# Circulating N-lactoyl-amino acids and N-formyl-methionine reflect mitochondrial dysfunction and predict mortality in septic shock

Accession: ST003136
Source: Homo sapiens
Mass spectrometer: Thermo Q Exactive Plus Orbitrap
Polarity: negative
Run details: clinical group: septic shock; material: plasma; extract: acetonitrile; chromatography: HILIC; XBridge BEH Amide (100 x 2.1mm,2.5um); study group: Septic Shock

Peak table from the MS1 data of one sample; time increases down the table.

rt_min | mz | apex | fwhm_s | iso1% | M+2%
6.72 | 625.113 | 6.6e5 | 5 | - | -
6.72 | 663.060 | 6.3e5 | 3 | - | -
6.72 | 215.067 | 5.7e5 | 8 | - | -
6.72 | 82.259 | 5.3e5 | 5 | - | -
6.72 | 77.298 | 5.1e5 | 5 | - | -
6.72 | 681.049 | 5.0e5 | 3 | - | -
6.72 | 168.006 | 4.9e5 | 5 | - | -
6.72 | 337.021 | 4.9e5 | 6 | - | -
6.72 | 311.019 | 4.1e5 | 8 | - | -
6.72 | 73.232 | 3.7e5 | 3 | - | -
6.72 | 244.001 | 2.4e5 | 3 | - | -
6.72 | 426.996 | 2.3e5 | 6 | - | -
6.72 | 185.093 | 2.2e5 | 9 | - | -
6.72 | 201.088 | 2.1e5 | 7 | - | -
6.72 | 115.076 | 1.7e5 | 14 | - | -
6.72 | 157.123 | 1.5e5 | 10 | - | -
6.72 | 129.067 | 1.4e5 | 7 | - | -
6.72 | 229.082 | 1.3e5 | 8 | - | -
6.74 | 291.139 | 7.9e5 | 7 | - | -
6.74 | 83.025 | 6.9e5 | 7 | - | -
6.74 | 369.060 | 4.3e5 | 8 | - | -
6.76 | 73.030 | 5.6e5 | 26 | - | -
6.78 | 205.035 | 4.5e5 | 8 | - | -
6.78 | 973.140 | 1.2e5 | 6 | - | -
6.78 | 143.021 | 1.1e5 | 22 | - | -
6.78 | 936.195 | 7.7e4 | 7 | - | -
6.78 | 237.007 | 7.0e4 | 7 | - | -
6.78 | 149.009 | 5.9e4 | 55 | - | -
6.80 | 85.030 | 3.4e5 | 5 | - | -
6.80 | 391.008 | 2.7e5 | 8 | 14 | -
6.80 | 348.999 | 1.4e5 | 25 | - | -
6.80 | 606.160 | 1.1e5 | 8 | - | -
6.80 | 411.032 | 8.8e4 | 12 | - | -
6.80 | 957.174 | 8.2e4 | 8 | - | -
6.80 | 719.096 | 4.3e4 | 11 | - | -
6.80 | 150.056 | 3.3e4 | 34 | - | -
6.82 | 129.019 | 5.4e5 | 22 | - | -
6.82 | 91.030 | 2.4e5 | 7 | - | -
6.82 | 331.078 | 2.1e5 | 3 | - | -
6.82 | 307.078 | 1.1e5 | 5 | - | -
